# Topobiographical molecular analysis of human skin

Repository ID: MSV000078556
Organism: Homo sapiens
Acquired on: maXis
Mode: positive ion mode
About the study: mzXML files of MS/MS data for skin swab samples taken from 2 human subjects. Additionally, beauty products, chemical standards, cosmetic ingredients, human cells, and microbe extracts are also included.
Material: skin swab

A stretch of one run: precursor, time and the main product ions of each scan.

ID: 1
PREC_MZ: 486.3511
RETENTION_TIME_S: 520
M/Z | relative abundance
--- | ---
175.0138 | 100
441.3111 | 26
301.1534 | 15
315.1693 | 14
193.0241 | 12
176.0202 | 9
442.3188 | 7
302.1588 | 6
127.1439 | 3
443.3188 | 3
END

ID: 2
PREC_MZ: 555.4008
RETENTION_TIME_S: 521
M/Z | relative abundance
--- | ---
337.3076 | 100
273.1662 | 36
338.3123 | 34
509.3943 | 32
537.4137 | 29
201.1078 | 25
465.3513 | 24
369.2372 | 20
111.0450 | 16
265.2479 | 10
END

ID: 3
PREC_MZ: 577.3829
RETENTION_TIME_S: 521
M/Z | relative abundance
--- | ---
173.1504 | 100
141.1107 | 86
568.9395 | 68
231.1946 | 66
365.1339 | 64
214.1507 | 52
115.1099 | 51
338.3126 | 51
337.1058 | 46
339.3124 | 43
END

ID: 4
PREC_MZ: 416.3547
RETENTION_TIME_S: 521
M/Z | relative abundance
--- | ---
281.2451 | 100
282.2522 | 18
401.2168 | 10
399.3434 | 8
145.1200 | 8
149.0192 | 7
163.1309 | 7
309.2743 | 6
283.2511 | 5
395.7254 | 4
END

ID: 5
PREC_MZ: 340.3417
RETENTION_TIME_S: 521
M/Z | relative abundance
--- | ---
338.1057 | 100
163.0733 | 57
105.0306 | 44
125.1299 | 11
114.0871 | 10
254.2391 | 10
206.1275 | 9
223.0660 | 8
283.2590 | 8
309.2078 | 8
END

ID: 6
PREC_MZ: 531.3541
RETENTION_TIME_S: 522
M/Z | relative abundance
--- | ---
171.0950 | 100
120.9657 | 72
391.2177 | 72
185.1132 | 52
529.3628 | 49
493.3890 | 48
529.4318 | 45
209.1241 | 40
459.2870 | 40
316.1652 | 38
END

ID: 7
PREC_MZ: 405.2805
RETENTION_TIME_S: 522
M/Z | relative abundance
--- | ---
149.0216 | 100
121.0270 | 17
150.0244 | 12
365.1325 | 8
265.1389 | 7
251.0438 | 6
167.0290 | 5
247.1319 | 5
266.1474 | 4
125.0016 | 4
END

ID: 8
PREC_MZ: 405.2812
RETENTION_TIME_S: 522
M/Z | relative abundance
--- | ---
149.0210 | 100
121.0268 | 14
365.1345 | 11
150.0253 | 10
265.1409 | 9
251.0448 | 6
167.0303 | 6
247.1357 | 5
174.9951 | 5
129.0552 | 4
END

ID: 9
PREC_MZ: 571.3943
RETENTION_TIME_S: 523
M/Z | relative abundance
--- | ---
313.2334 | 100
314.2383 | 18
201.1097 | 13
129.0529 | 12
111.0420 | 11
101.0571 | 9
337.3050 | 6
115.1105 | 5
315.2419 | 4
130.0558 | 3
END

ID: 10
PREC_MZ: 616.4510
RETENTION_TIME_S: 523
M/Z | relative abundance
--- | ---
283.2652 | 100
313.2343 | 93
177.0884 | 89
269.2459 | 61
337.1029 | 60
314.2508 | 55
311.2941 | 53
572.4260 | 52
365.1357 | 51
459.2802 | 48
END

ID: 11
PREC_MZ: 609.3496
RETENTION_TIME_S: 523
M/Z | relative abundance
--- | ---
606.4341 | 100
607.4236 | 65
319.1870 | 37
177.0914 | 31
320.1930 | 28
377.1892 | 25
102.1290 | 24
129.0521 | 24
205.0956 | 24
216.1367 | 24
END

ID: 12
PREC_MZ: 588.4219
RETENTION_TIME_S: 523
M/Z | relative abundance
--- | ---
313.2348 | 100
201.1102 | 20
314.2392 | 16
111.0419 | 14
571.4166 | 12
129.0514 | 9
459.2907 | 7
101.0585 | 6
329.1555 | 6
441.2842 | 4
END
